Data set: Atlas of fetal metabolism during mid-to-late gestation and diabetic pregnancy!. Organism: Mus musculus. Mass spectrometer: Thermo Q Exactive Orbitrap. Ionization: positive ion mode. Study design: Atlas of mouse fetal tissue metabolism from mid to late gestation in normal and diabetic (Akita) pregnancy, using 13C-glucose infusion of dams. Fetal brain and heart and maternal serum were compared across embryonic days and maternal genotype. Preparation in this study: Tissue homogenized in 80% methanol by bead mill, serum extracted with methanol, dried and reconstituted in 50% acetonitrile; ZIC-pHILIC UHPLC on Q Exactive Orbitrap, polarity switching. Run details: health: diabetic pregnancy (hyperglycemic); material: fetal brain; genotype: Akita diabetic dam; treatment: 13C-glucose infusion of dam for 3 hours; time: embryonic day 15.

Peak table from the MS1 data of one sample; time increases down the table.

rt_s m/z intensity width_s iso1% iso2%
1533 245.2093 4.9e3 60 - -
1533 167.0807 4.8e3 131 - -
1536 134.0802 3.9e3 42 - -
1540 201.1473 4.3e3 71 - -
1540 120.0804 4.1e3 113 - -
1540 231.0493 3.7e3 50 - -
1544 171.1367 2.3e4 39 - -
1544 171.0522 5.6e3 21 - -
1544 331.1714 4.8e3 25 - -
1544 299.1583 4.1e3 95 - -
1544 536.1618 4.0e3 75 - -
1547 122.0960 3.7e3 36 - -
1551 212.1105 6.8e3 39 - -
1551 89.0710 4.2e3 25 - -
1554 202.2153 2.5e4 39 - -
1554 212.1243 2.5e4 18 - -
1554 91.0543 6.0e3 173 - -
1554 344.0322 4.6e3 32 - -
1554 82.0527 4.5e3 107 - -
1554 166.1428 3.9e3 46 - -
1558 143.0695 4.6e3 81 - -
1558 204.0853 4.3e3 78 - -
1558 346.0293 3.9e3 21 - -
1561 212.1750 2.4e4 46 - -
1561 319.1642 4.7e3 191 - -
1561 383.2016 4.5e3 57 - -
1561 192.1374 4.4e3 78 - -
1561 241.2149 4.1e3 95 - -
1565 212.1286 3.5e4 57 - -
1565 268.1524 4.4e3 53 - -
1568 228.2671 9.4e3 78 - -
1568 171.1193 8.2e3 32 - -
1568 490.9768 5.7e3 35 - -
1568 150.0753 4.9e3 80 - -
1568 209.0588 4.7e3 67 - -
1572 212.0583 3.4e4 32 - -
1572 157.1328 4.1e3 74 - -
1572 155.0693 4.0e3 64 - -
1572 232.1893 3.8e3 70 - -
1575 142.0256 4.2e3 110 - -
